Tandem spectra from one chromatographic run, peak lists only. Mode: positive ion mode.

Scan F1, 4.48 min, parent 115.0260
59.9976(534), 63.0220(1121), 65.0387(587), 74.0115(801), 75.0229(480), 89.0390(9999), 89.0439(3661)

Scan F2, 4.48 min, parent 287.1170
80.0568(629), 86.1002(1141), 93.0727(769), 97.0258(676), 107.0626(885), 117.0721(1118), 117.0804(1002), 119.0609(838), 128.0602(979), 129.0397(1002), 132.0769(699), 137.0985(699), 157.1032(745), 161.0889(652), 161.0968(979), 170.0597(1072), 170.0849(1468), 185.0766(862), 187.0898(1444), 187.1209(885), 188.0391(792), 198.0929(1141), 203.1183(792), 205.0943(993), 205.1033(3920), 205.1277(979), 206.1037(909), 206.1157(2818), 212.0731(979), 215.1257(9999), 225.0950(699), 240.1359(745), 242.1716(699), 243.1133(676), 246.1730(862), 270.1011(909)

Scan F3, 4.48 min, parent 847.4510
203.0915(64), 625.1512(64), 774.3394(54), 830.3845(61), 838.4276(71), 847.4501(9999)

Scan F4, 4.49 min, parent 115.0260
63.0230(2677), 74.0141(757), 74.0939(757), 89.0389(9999), 90.0393(487), 90.0458(514)

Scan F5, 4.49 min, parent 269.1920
65.0399(239), 81.0708(384), 83.0836(294), 83.0870(735), 88.0428(457), 98.0363(247), 100.1160(319), 105.0033(268), 105.0672(1019), 105.0721(283), 107.0859(449), 109.0970(319), 112.1139(9999), 113.1130(1037), 114.0939(365), 129.0727(225), 130.0691(261), 135.0849(305), 142.1222(652), 145.1373(290), 151.0500(297), 152.1389(276), 152.1582(254), 158.1189(1721), 158.1268(395), 169.0338(225), 170.1207(986), 170.1560(558), 171.1211(276), 179.0829(290), 181.0798(312), 187.1467(2118), 188.0775(478), 197.0652(475), 226.0625(326), 234.1007(305)

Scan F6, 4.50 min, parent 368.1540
83.0842(252), 86.0612(285), 96.0541(153), 112.1135(191), 126.0919(149), 128.0585(160), 149.0254(906), 168.0807(194), 169.0900(187), 180.0843(205), 185.1130(173), 186.1261(243), 189.0619(243), 204.9824(243), 207.0672(2184), 207.9080(153), 208.0740(263), 222.0936(396), 224.1218(337), 227.1528(187), 239.0843(180), 239.1589(222), 250.0887(194), 254.2159(243), 265.1109(660), 266.1206(319), 268.0965(218), 268.1050(407), 269.1013(215), 286.1082(9999), 287.1144(1653), 307.2083(180), 309.1857(173), 320.1598(149), 322.1855(163), 351.2290(219)

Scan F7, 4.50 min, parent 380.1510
97.0334(1011), 98.0708(7900), 98.0787(1106), 111.0482(1011), 130.0654(1048), 135.0435(861), 149.0236(9999), 152.1144(2510), 157.0473(1329), 160.1115(1686), 171.0934(2007), 171.1007(2229), 189.0964(1048), 207.0655(5131), 220.1035(843), 226.1439(1000), 228.0459(1704), 236.1018(1030), 253.1424(1423), 265.1035(1562), 265.1161(1809), 267.1182(973), 270.2569(880), 280.1035(1048), 281.0961(1180), 292.1674(899), 298.0955(873), 298.1079(1114), 299.1073(1554), 299.1537(992), 305.1297(861), 336.1833(861), 345.1859(2413), 347.8762(1199), 362.2368(1872), 363.1844(1255)

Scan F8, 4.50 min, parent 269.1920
83.0818(501), 83.0880(1911), 93.0705(632), 100.1114(865), 100.1172(1044), 105.0661(807), 105.0721(1014), 106.0546(441), 109.0641(587), 111.0325(455), 112.1157(9999), 121.0623(543), 135.1229(573), 140.0415(499), 142.1257(778), 144.0580(573), 152.1065(676), 152.1433(1307), 156.0820(529), 158.1150(1691), 158.1233(2357), 169.1372(1063), 170.1514(734), 172.1045(499), 179.0473(617), 183.0656(543), 183.1192(646), 186.0967(690), 187.0906(587), 187.1415(1894), 188.0702(543), 188.1054(514), 188.1582(1102), 209.0585(529), 222.1050(470), 241.1003(676)

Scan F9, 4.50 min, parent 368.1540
99.0549(245), 105.0696(170), 112.1090(320), 118.0864(158), 136.0658(418), 149.0138(202), 149.0214(637), 149.0289(547), 149.0373(827), 156.1102(237), 160.0795(170), 168.0815(501), 170.1024(407), 175.0334(162), 178.0613(241), 189.0574(569), 207.0574(437), 207.0656(1669), 207.1087(166), 213.0753(215), 239.1524(204), 240.0944(218), 265.1104(693), 268.0997(1033), 269.0946(196), 286.1089(9999), 287.0594(207), 287.1048(849), 287.1166(891), 307.1979(237), 308.1880(170), 311.1600(162), 325.0956(170), 351.1644(396), 351.2244(162), 368.1590(403)

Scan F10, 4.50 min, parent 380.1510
97.0292(1096), 97.0788(754), 98.0733(9999), 99.0074(2075), 99.0797(934), 112.1119(2209), 147.0608(809), 149.0274(7861), 157.0511(3916), 165.0571(988), 170.0696(773), 170.0901(1078), 171.0875(1859), 171.0946(1620), 202.0682(1599), 205.0788(773), 206.1232(1527), 207.0653(3125), 207.0769(1797), 214.1278(737), 214.1414(1311), 237.1160(1203), 259.1133(809), 271.0128(826), 287.0981(737), 298.1017(2893), 298.1354(773), 299.1424(809), 305.1382(826), 323.1448(1492), 324.0198(754), 344.1876(809), 345.1198(773), 362.1876(862), 362.2383(1706), 363.1793(2030)

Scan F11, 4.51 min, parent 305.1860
70.0692(324), 83.0835(257), 108.0678(237), 122.0966(309), 124.0376(563), 124.0438(259), 125.0496(345), 125.0781(283), 130.0657(9999), 135.0835(329), 136.0762(237), 145.0168(381), 145.0984(453), 149.0170(237), 152.1058(839), 159.0871(247), 161.0705(237), 162.0849(520), 163.0896(270), 164.0840(226), 175.0888(474), 177.1078(307), 177.1384(1905), 177.1523(323), 187.1250(257), 200.0754(262), 205.1346(3874), 206.1229(1301), 206.1371(952), 223.1424(1191), 224.1384(269), 247.0680(474), 247.1503(237), 261.1040(597), 287.2094(226), 288.1216(329)

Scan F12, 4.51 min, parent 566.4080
74.0692(266), 144.9921(322), 149.0305(280), 160.0694(252), 173.0885(238), 209.1586(545), 209.1715(363), 265.1072(259), 266.1133(300), 304.0836(224), 321.2677(384), 322.2502(1132), 328.2431(384), 340.2661(336), 343.2342(238), 355.3063(657), 394.1736(224), 399.1164(280), 418.1292(531), 426.2451(266), 434.3598(342), 435.3210(734), 435.3420(2663), 436.3351(594), 450.2646(238), 453.3412(1223), 454.3469(587), 466.1013(238), 513.1927(217), 521.2204(224), 536.7185(245), 548.4177(9999), 549.4233(3568), 558.8033(266)

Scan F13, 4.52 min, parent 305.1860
95.0615(351), 100.1099(426), 107.0660(619), 121.0644(359), 124.0413(568), 125.0546(510), 130.0669(9999), 132.0487(368), 135.0886(393), 135.1016(594), 147.0520(394), 151.0566(384), 152.1075(635), 159.0945(477), 160.1171(376), 161.1371(343), 162.0753(490), 162.0832(948), 162.1313(770), 174.0979(393), 177.1034(928), 177.1401(2878), 177.1516(627), 205.1338(6991), 205.1758(351), 206.1201(636), 206.1314(426), 206.1550(978), 223.0641(376), 223.1462(2524), 224.1659(426), 259.1272(443), 260.1690(343), 261.1050(535), 288.1910(870), 288.2258(552)

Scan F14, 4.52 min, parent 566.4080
96.0818(299), 104.1082(512), 149.0198(327), 164.1059(277), 193.1145(284), 207.0618(426), 209.1592(370), 210.0545(291), 228.1642(294), 248.1159(320), 320.1660(284), 322.2443(299), 339.2799(313), 344.1314(284), 360.0641(277), 374.6739(384), 386.1057(547), 393.2258(483), 393.8883(306), 401.2417(291), 407.1508(277), 435.3271(585), 435.3441(595), 435.3629(398), 438.2975(334), 453.3359(363), 454.3493(274), 454.3637(550), 468.2350(505), 521.7822(448), 531.3005(291), 548.4229(9999), 549.2686(291), 549.3190(362), 549.4265(2902), 550.3030(291)

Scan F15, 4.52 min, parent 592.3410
87.0461(3709), 89.0551(4661), 89.0646(9579), 90.0658(2855), 95.0515(2796), 99.0449(5357), 100.0793(2097), 117.0524(2447), 123.0865(2097), 133.0784(2084), 133.0870(9999), 133.0954(4458), 134.0980(6292), 142.1228(1923), 152.0722(1981), 177.1055(2155), 177.1174(3845), 186.1708(1923), 191.1244(3320), 196.0812(2155), 215.1433(4544), 247.1306(2272), 251.1285(1981), 350.0128(2272), 352.0972(2621), 368.1834(2447), 368.2048(1923), 375.1501(2389), 379.0388(2272), 443.7484(2447), 507.1127(2272), 564.1851(3728), 569.7343(2621), 574.1669(2505), 575.0735(2038), 575.2847(3554)

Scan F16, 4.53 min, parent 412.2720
100.1109(1289), 111.0521(1440), 111.0658(2174), 112.1249(1669), 114.0915(9999), 114.0988(6821), 144.1172(1163), 148.1210(1492), 155.1299(3818), 162.0655(1567), 179.0211(1620), 180.0083(1289), 182.1560(1643), 189.0511(1365), 196.1733(1213), 205.1736(1218), 207.0647(1787), 207.0755(1804), 210.1556(1617), 220.1852(2401), 222.1555(1213), 227.1844(1567), 235.0925(1694), 268.1027(1340), 278.0329(2553), 289.1575(1340), 302.1371(1466), 310.1212(1542), 312.1848(1188), 313.0516(2427), 323.2386(2351), 330.1368(5004), 331.1339(1460), 340.2646(1188), 355.1480(1369), 412.2711(5200)

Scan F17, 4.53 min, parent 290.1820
83.0902(511), 87.0421(338), 106.0615(338), 106.0724(283), 109.1084(520), 119.0413(429), 120.0802(365), 130.0711(676), 132.0957(274), 135.0922(329), 135.1123(283), 139.0422(301), 144.0799(409), 144.0856(523), 145.0640(502), 149.1328(292), 150.0888(292), 154.0934(329), 161.1076(475), 162.0614(310), 162.1283(1068), 165.1100(283), 190.0861(365), 190.1244(9999), 191.0481(338), 191.0933(693), 191.1228(1360), 199.1168(402), 203.0967(301), 208.1337(6591), 208.1497(1141), 209.1214(447), 211.0828(702), 244.1701(338), 244.2138(338), 255.1853(329)

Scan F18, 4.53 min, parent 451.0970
112.1166(1410), 129.0568(1324), 149.0229(2521), 165.0219(1261), 174.0038(855), 176.0909(919), 190.0063(919), 193.0529(1496), 206.1236(876), 207.0686(4315), 207.0793(1559), 209.1538(855), 237.0782(9999), 238.0789(1452), 241.0485(1490), 245.0641(2692), 247.0572(897), 264.1307(1154), 265.1032(2731), 277.0660(1101), 279.0969(1132), 303.1059(3589), 316.2051(1069), 318.0907(1923), 322.1217(1368), 331.1761(1175), 335.1133(7936), 336.1090(1602), 347.0783(1987), 361.1305(855), 375.0661(1581), 393.0780(4068), 393.0899(844), 423.7617(876), 433.2118(1046), 434.0947(1089)

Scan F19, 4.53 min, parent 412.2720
100.1143(1975), 114.0866(1411), 114.0922(6786), 114.0997(9999), 115.0996(1813), 123.0807(2165), 148.1218(2408), 155.1326(2246), 208.0730(1759), 210.1523(4184), 212.1713(1940), 223.1327(1354), 226.1782(1461), 228.0759(2490), 236.0703(1650), 247.1552(1326), 248.0776(1759), 252.0664(1488), 255.1546(1434), 265.1029(1618), 265.1146(2278), 268.2191(2137), 269.2274(2219), 270.2025(1516), 273.0926(1705), 277.0975(2734), 309.2594(1461), 314.1062(1705), 322.2454(1813), 323.2346(1921), 326.2815(2551), 340.2614(2084), 355.1411(1732), 369.1782(2219), 395.1667(5058), 395.2233(2219)

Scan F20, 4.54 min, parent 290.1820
79.0576(336), 81.0709(345), 87.0499(414), 92.0553(534), 98.0939(327), 103.0586(353), 106.0661(508), 109.1056(310), 112.1122(293), 114.0970(318), 126.0718(526), 143.0782(362), 145.1081(483), 147.0578(267), 173.0582(336), 182.0569(284), 187.0697(267), 190.0780(310), 190.0928(612), 190.1249(9999), 191.1218(2171), 203.0526(353), 208.0658(391), 208.1022(646), 208.1349(8930), 209.1344(893), 209.1441(319), 214.1002(284), 219.0823(414), 229.0680(319), 244.1203(284), 244.1377(319), 245.1173(474), 249.1055(616), 249.1174(586), 273.1188(439)

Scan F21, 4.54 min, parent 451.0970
121.0283(1109), 137.0512(1239), 143.0462(1326), 149.0231(2370), 149.0321(1435), 193.0466(3285), 199.0680(1457), 204.0181(1196), 207.0643(1261), 215.0475(1218), 219.0327(3065), 219.9622(1283), 233.0461(935), 233.0957(1435), 237.0771(9999), 237.0896(3168), 245.0633(1935), 254.1209(952), 266.0836(1565), 303.0964(943), 303.1120(4208), 323.1445(978), 335.1149(5673), 347.0703(935), 353.1161(1065), 361.1236(1369), 376.1454(1065), 390.2104(1304), 393.0683(963), 393.0826(2835), 407.2997(935), 433.1032(1239), 433.2023(2065), 434.2228(1130), 434.2828(1218), 434.3625(1435)

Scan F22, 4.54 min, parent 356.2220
100.1148(1056), 112.1164(845), 114.0881(3457), 114.0949(9999), 115.0947(726), 132.1005(545), 142.8984(502), 149.0269(1899), 155.1333(649), 164.0315(1712), 164.0386(1154), 166.0497(576), 167.0314(530), 190.0589(701), 192.0336(2387), 196.1702(605), 199.1809(502), 203.0319(666), 207.0653(891), 209.1663(1410), 210.0351(889), 210.0443(754), 210.0546(528), 210.1511(709), 211.0989(590), 228.1600(603), 230.2251(931), 233.0733(510), 237.0699(597), 238.0390(4917), 239.0448(774), 250.0765(744), 275.1089(602), 310.1194(502), 320.1047(554), 320.2180(519)

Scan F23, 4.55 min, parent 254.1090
67.0593(718), 82.0677(917), 84.0446(718), 100.0851(941), 106.1165(2427), 109.0798(1238), 110.0573(4162), 110.0648(1243), 111.0476(3408), 112.0358(917), 126.0516(2326), 129.0747(1016), 135.9043(693), 136.0378(7875), 136.0460(2314), 137.0189(1717), 137.0242(2746), 138.1333(1213), 153.0636(693), 154.0501(9999), 155.0344(2204), 155.0606(1733), 158.0619(1065), 160.0096(693), 160.0383(941), 171.0835(1040), 172.0613(1833), 173.1348(966), 180.0857(817), 192.0648(1016), 201.1161(768), 212.0818(793), 212.1522(768), 213.0998(917), 226.0792(1139), 237.0743(1387)

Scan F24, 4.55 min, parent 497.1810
80.0535(153), 86.0964(163), 127.0982(3481), 128.0987(423), 128.1125(172), 147.0414(181), 147.0479(331), 149.0175(195), 149.0267(373), 166.0940(158), 171.1229(172), 184.0062(172), 194.1274(177), 207.0656(287), 214.1494(155), 219.1090(158), 229.1548(181), 247.1136(219), 255.1252(2242), 256.1241(316), 265.1104(744), 273.1358(9999), 274.1359(912), 301.0813(427), 313.2063(209), 326.0753(153), 371.1429(228), 398.1867(525), 417.2711(191), 433.1909(158), 462.2850(186), 479.3184(307), 480.0913(284), 480.1594(228), 480.2181(284), 480.2787(181)

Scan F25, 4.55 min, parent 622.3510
89.0534(1081), 89.0630(3762), 103.0389(9999), 114.0973(831), 117.0913(748), 131.0701(790), 133.0838(4259), 133.0907(5076), 137.0594(977), 175.0899(790), 177.1050(1477), 177.1151(3262), 207.0629(1559), 207.1246(846), 221.1409(1165), 231.0283(769), 273.0467(1040), 278.0760(1663), 283.0008(769), 309.2041(1351), 323.1650(1185), 341.1307(1227), 353.2175(811), 363.1280(811), 364.1384(956), 394.1346(853), 400.1419(1040), 424.2088(748), 447.9298(853), 505.1635(1850), 512.7560(2120), 580.2783(915), 604.2431(1040), 605.2335(1456), 605.2739(1850), 606.3626(936)

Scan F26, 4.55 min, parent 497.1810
110.0664(232), 112.1218(310), 118.0867(280), 120.0774(256), 127.0969(2531), 128.1041(244), 130.0977(327), 147.0462(334), 153.0902(244), 182.1676(280), 207.0678(417), 219.1006(822), 234.0823(238), 250.1255(292), 255.1169(814), 255.1261(1911), 256.1337(292), 265.1035(387), 266.1111(441), 273.1373(9999), 274.1335(778), 274.1453(627), 278.0365(357), 301.0756(875), 301.2111(304), 391.1605(327), 397.1680(316), 405.1605(268), 415.1117(322), 429.2379(250), 455.2207(369), 457.1938(256), 461.2405(250), 479.2267(286), 480.2467(369), 497.1849(295)

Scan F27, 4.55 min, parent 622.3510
89.0600(5667), 89.0671(4082), 103.0381(8016), 133.0857(9999), 147.0671(4850), 170.0870(1729), 177.1095(5739), 191.0991(3299), 201.1184(2641), 221.1402(2353), 229.1158(1536), 235.1130(1536), 293.1449(2546), 304.1863(1873), 355.2254(1729), 362.0209(1729), 362.0869(2257), 381.2132(2066), 387.0402(1825), 392.1581(1633), 428.1527(1681), 459.0374(2497), 483.2184(2546), 492.6823(1777), 496.2492(2641), 533.2289(1681), 536.2806(2113), 562.6624(1777), 568.3269(2209), 576.3322(1922), 577.1270(2392), 577.2178(1777), 597.2280(2641), 604.2839(4452), 605.2413(3409), 605.3461(1873)

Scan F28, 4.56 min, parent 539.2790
119.0810(2955), 138.1050(4405), 151.0763(2228), 181.1013(2228), 207.0639(6752), 207.0715(2393), 210.1284(2125), 211.0735(2177), 224.0100(3472), 265.1144(2496), 265.1823(2385), 267.0935(2177), 280.0479(2436), 289.1134(4044), 297.1593(2333), 307.0036(2074), 350.0914(1814), 384.2707(3577), 422.0788(1814), 422.1205(1917), 423.2697(2177), 430.2018(2799), 433.2320(2022), 435.6865(6374), 439.1855(2022), 440.1533(2022), 444.1361(4560), 446.1874(3110), 458.1549(2177), 496.2266(2177), 503.2465(3110), 507.1939(2280), 521.2110(2644), 522.1729(2280), 523.1599(2074), 539.2728(9999)

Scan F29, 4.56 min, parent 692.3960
73.0351(894), 89.0581(3030), 89.0669(2140), 99.0451(1499), 99.0502(1231), 111.0478(1301), 131.0798(843), 133.0865(5789), 133.0930(5715), 155.0728(1557), 173.0856(1874), 177.1143(6685), 177.1255(1173), 195.1293(1995), 199.0959(2081), 219.1228(1496), 221.1388(1733), 226.1575(963), 239.1501(1358), 243.1217(1737), 259.1230(1152), 261.1290(1566), 265.1673(1135), 287.1445(1287), 305.1559(1376), 305.1733(843), 349.2003(2253), 353.1808(1204), 393.2114(1389), 455.2556(963), 520.6925(1117), 531.0102(963), 631.3598(1788), 646.1788(912), 675.3865(9999), 676.3886(7344)

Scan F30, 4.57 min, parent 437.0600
112.1155(6197), 149.0216(5183), 149.0310(6615), 151.0020(1836), 160.9947(2204), 165.0925(2112), 184.1482(2020), 204.9825(9273), 207.0636(9999), 207.0751(2718), 215.0560(2525), 225.1222(2296), 235.1085(1744), 237.1330(2204), 244.0668(2708), 263.0214(5168), 263.0377(3076), 264.1723(2158), 265.1160(4085), 273.0929(3213), 273.1069(2295), 279.0016(2296), 281.1036(3720), 298.1260(2066), 300.1914(2572), 302.1320(3121), 324.1204(1790), 355.1942(2250), 356.1202(2368), 374.2212(2756), 375.2061(1790), 396.1972(3901), 419.2503(2342), 420.1899(3076), 420.2607(2005), 429.2158(2617)

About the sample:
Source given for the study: cover crops
Study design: Root exudates of about 19 cover crop species were profiled by untapped LC-MS/MS in data-dependent acquisition mode. Each species has about three replicates, alongside pooled QC and blank samples. The design supports comparing exudate profiles between species.
Preparation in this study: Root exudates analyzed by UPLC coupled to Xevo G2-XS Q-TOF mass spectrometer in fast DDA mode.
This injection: material: root exudate
Study: CoverCrop RootExudates LCMS/MS DDA
Repository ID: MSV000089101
